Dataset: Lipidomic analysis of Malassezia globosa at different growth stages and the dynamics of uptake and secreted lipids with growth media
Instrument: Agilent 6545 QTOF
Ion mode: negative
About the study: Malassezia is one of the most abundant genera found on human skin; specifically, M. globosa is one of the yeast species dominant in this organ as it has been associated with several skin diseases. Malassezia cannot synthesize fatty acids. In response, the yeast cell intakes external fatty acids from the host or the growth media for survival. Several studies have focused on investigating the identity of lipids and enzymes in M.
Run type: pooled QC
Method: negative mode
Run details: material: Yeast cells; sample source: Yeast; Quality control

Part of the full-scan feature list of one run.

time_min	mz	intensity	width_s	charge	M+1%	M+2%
0.65	146.966	3.7e3	1	-	-	-
0.65	129.976	4.8e3	5	-	-	-
0.68	1133.619	5.7e3	3	-	-	-
0.68	1265.697	5.7e3	4	1	59	33
0.68	955.971	3.9e3	5	1	23	31
0.68	1397.778	3.8e3	3	1	61	34
0.68	1177.645	7.5e3	3	1	58	20
0.68	1309.723	5.8e3	3	1	57	31
0.68	1353.750	5.1e3	3	1	54	27
0.69	1221.671	6.8e3	3	1	61	22
0.69	1045.566	3.6e3	3	1	71	17
0.69	694.896	3.6e3	3	1	46	39
0.69	1089.593	4.4e3	3	1	65	23
0.69	1134.622	3.7e3	3	1	33	-
0.69	708.912	3.3e3	2	1	50	47
0.70	215.005	3.8e3	3	-	-	-
0.72	191.074	3.2e4	2	1	9	4
0.72	189.058	2.0e4	2	1	8	12
0.72	190.077	8.8e3	2	-	-	-
0.72	219.068	8.2e3	2	-	-	-
0.72	188.061	5.4e3	2	-	-	-
0.72	259.062	3.7e3	2	1	26	-
0.72	116.040	3.6e3	2	-	-	-
0.72	315.039	3.6e3	3	1	26	-
0.73	265.089	1.7e4	2	1	14	-
0.73	145.031	1.3e4	3	1	5	-
0.73	117.037	9.2e3	3	1	11	-
0.73	231.069	7.2e3	2	-	-	-
0.73	231.105	6.4e3	1	-	-	-
0.73	264.093	4.6e3	1	-	-	-
0.73	165.056	4.4e3	4	1	14	-
0.73	217.053	4.3e3	1	-	-	-
0.73	187.078	3.5e3	2	-	-	-
0.73	115.021	3.5e3	2	-	-	-
0.73	144.035	3.2e3	2	-	-	-
0.73	293.084	5.3e3	2	-	-	-
0.74	159.009	5.9e3	2	-	-	-
0.74	131.014	3.5e3	2	-	-	-
0.74	158.012	4.9e3	2	-	-	-
0.75	146.966	3.2e3	4	-	-	-
0.78	462.287	4.3e4	4	1	29	-
0.79	229.021	5.7e3	4	-	-	-
0.79	187.098	8.5e3	5	1	13	-
0.79	248.972	3.6e3	9	-	-	-
0.80	287.045	3.5e3	5	-	-	-
0.80	495.056	3.4e3	4	1	32	-
0.80	112.986	1.7e4	6	-	-	-
0.80	559.020	3.3e3	3	1	52	81
0.81	442.261	5.1e3	3	1	36	-
0.81	136.863	4.8e3	13	-	-	-
0.81	348.999	1.1e4	6	1	26	49
0.81	356.982	1.0e4	5	-	-	-
0.81	435.017	4.8e3	5	-	-	-
0.81	348.002	3.3e3	4	-	-	-
0.82	653.002	2.4e4	3	1	37	54
0.82	651.005	2.1e4	3	1	55	-
0.82	374.997	2.0e4	4	1	28	60
0.82	434.999	1.6e4	4	-	-	-
0.82	436.997	1.1e4	4	-	-	-
0.82	492.298	8.6e3	3	1	33	-
0.82	374.001	6.6e3	3	-	-	-
0.82	437.013	4.8e3	5	1	43	46
0.82	176.035	3.9e3	3	-	-	-
0.83	358.979	9.7e3	4	1	16	41
0.83	151.027	8.8e3	4	-	-	-
0.83	201.114	7.6e3	4	1	9	-
0.83	347.002	6.7e3	4	-	-	-
0.83	303.003	4.8e3	3	-	-	-
0.83	650.008	4.6e3	3	-	-	-
0.83	321.006	1.7e5	4	1	12	69
0.83	152.035	2.9e4	3	1	8	-
0.83	325.000	1.9e4	4	1	12	-
0.83	257.034	1.0e4	4	1	12	26
0.83	384.001	9.8e3	5	1	17	64
0.83	121.029	5.5e3	4	-	-	-
0.83	194.046	5.4e3	4	-	-	-
0.84	436.013	3.6e3	5	-	-	-
0.84	490.105	3.5e3	2	-	-	-
0.84	464.304	3.9e5	3	1	32	5
0.84	489.102	6.3e3	3	-	-	-
0.84	951.593	5.5e3	3	1	64	20
0.84	491.100	4.4e3	2	1	37	27
0.84	508.310	3.9e3	3	1	32	-
0.84	444.277	3.5e3	4	-	-	-
0.85	929.612	7.2e4	2	1	60	18
0.85	159.103	1.2e4	3	1	13	-
0.85	786.316	4.8e3	2	1	53	72
0.85	911.601	5.2e3	5	-	-	-
0.86	113.097	3.2e3	3	-	-	-
0.86	451.271	1.1e4	3	1	27	-
0.86	913.617	1.1e4	2	1	52	25
0.86	405.266	7.1e3	5	-	-	-
0.87	448.308	6.8e4	3	1	28	5
0.87	362.971	7.4e3	4	1	29	23
0.87	394.997	3.6e3	3	1	41	37
0.88	912.605	3.2e3	5	-	-	-
0.89	215.129	5.6e3	3	1	17	-
0.89	446.293	1.8e5	3	1	27	-
0.90	893.591	1.9e4	2	1	62	-
0.90	854.581	5.3e4	2	1	54	22
